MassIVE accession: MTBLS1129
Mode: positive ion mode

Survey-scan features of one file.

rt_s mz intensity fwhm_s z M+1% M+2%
250 637.902 5.1e4 2 3 179 -
250 631.570 5.1e4 3 - - -
250 634.890 4.9e4 3 - - -
250 936.578 4.7e4 2 - - -
250 632.712 4.3e4 2 1 61 -
250 634.722 4.2e4 2 2 82 -
250 635.072 4.1e4 2 - - -
250 936.330 4.0e4 3 2 64 -
250 753.465 3.8e4 2 1 62 -
250 753.076 3.8e4 1 - - -
250 754.066 3.8e4 2 - - -
250 544.337 3.6e4 2 - - -
250 937.819 3.5e4 2 - - -
250 629.212 3.5e4 2 - - -
250 550.340 3.5e4 2 - - -
250 623.390 3.4e4 2 - - -
250 543.769 3.1e4 2 - - -
250 627.219 3.1e4 2 - - -
250 534.759 3.0e4 2 - - -
250 634.067 3.0e4 1 - - -
250 752.471 2.8e4 2 - - -
250 538.329 2.8e4 5 - - -
250 544.048 2.8e4 2 - - -
250 543.343 2.5e4 1 - - -
250 542.922 2.1e4 2 - - -
250 748.832 2.1e4 1 - - -
250 761.677 5.7e4 2 - - -
250 761.476 5.6e4 2 - - -
250 762.669 5.2e4 2 - - -
250 762.468 5.2e4 2 - - -
250 549.917 5.1e4 2 1 51 -
250 639.556 4.8e4 3 - - -
250 630.735 4.6e4 2 - - -
250 640.218 4.3e4 1 1 55 -
250 556.067 4.0e4 3 - - -
250 947.335 4.0e4 2 2 74 -
250 947.583 4.0e4 2 - - -
250 762.272 3.8e4 2 - - -
250 762.870 3.7e4 2 - - -
250 763.462 3.7e4 2 - - -
250 761.878 3.7e4 2 - - -
250 547.483 3.3e4 2 - - -
250 550.069 3.2e4 2 - - -
250 544.901 3.2e4 2 - - -
250 549.630 3.1e4 2 - - -
250 763.664 3.1e4 2 - - -
250 948.574 3.1e4 2 - - -
250 544.758 3.0e4 2 - - -
250 557.059 2.9e4 2 - - -
250 549.072 2.9e4 2 - - -
250 761.273 2.7e4 2 - - -
250 549.219 2.4e4 1 - - -
250 641.716 2.3e4 1 - - -
250 560.336 1.9e4 2 - - -
251 556.206 5.1e4 2 - - -
251 556.919 5.0e4 2 - - -
251 771.477 4.8e4 2 - - -
251 770.283 4.7e4 2 - - -
251 770.477 4.5e4 2 - - -
251 550.485 4.4e4 2 - - -
251 644.739 4.3e4 2 - - -
251 642.073 4.3e4 2 - - -
251 780.279 4.1e4 2 - - -
251 649.581 4.0e4 2 - - -
251 556.347 3.6e4 2 - - -
251 556.628 3.5e4 2 - - -
251 642.718 3.4e4 2 2 82 -
251 553.773 3.3e4 2 - - -
251 557.618 3.3e4 2 - - -
251 780.481 3.3e4 2 1 66 -
251 958.589 3.2e4 2 - - -
251 958.343 3.2e4 2 2 75 -
251 770.690 3.1e4 1 - - -
251 772.263 2.9e4 2 - - -
251 563.345 2.8e4 2 - - -
251 553.620 2.8e4 2 - - -
251 959.577 2.6e4 2 - - -
251 772.470 2.5e4 2 - - -
251 559.776 2.5e4 2 - - -
251 560.060 2.3e4 2 - - -
251 970.584 2.2e4 2 - - -
251 552.926 2.2e4 1 - - -
251 650.375 2.1e4 2 - - -
251 763.265 2.1e4 2 - - -
251 553.484 2.0e4 2 - - -
251 243.152 1.8e4 2 - - -
251 555.643 1.7e4 1 - - -
251 562.495 5.6e4 2 - - -
251 653.901 5.1e4 2 3 78 -
251 652.904 5.0e4 2 3 176 -
251 568.932 4.7e4 2 - - -
251 562.353 4.6e4 2 - - -
251 569.351 4.4e4 2 - - -
251 779.088 4.4e4 2 - - -
251 563.204 4.1e4 2 - - -
251 780.081 4.0e4 2 - - -
251 568.503 3.9e4 2 - - -
251 652.081 3.9e4 2 3 155 -
251 779.293 3.8e4 2 - - -
251 555.921 3.7e4 2 - - -
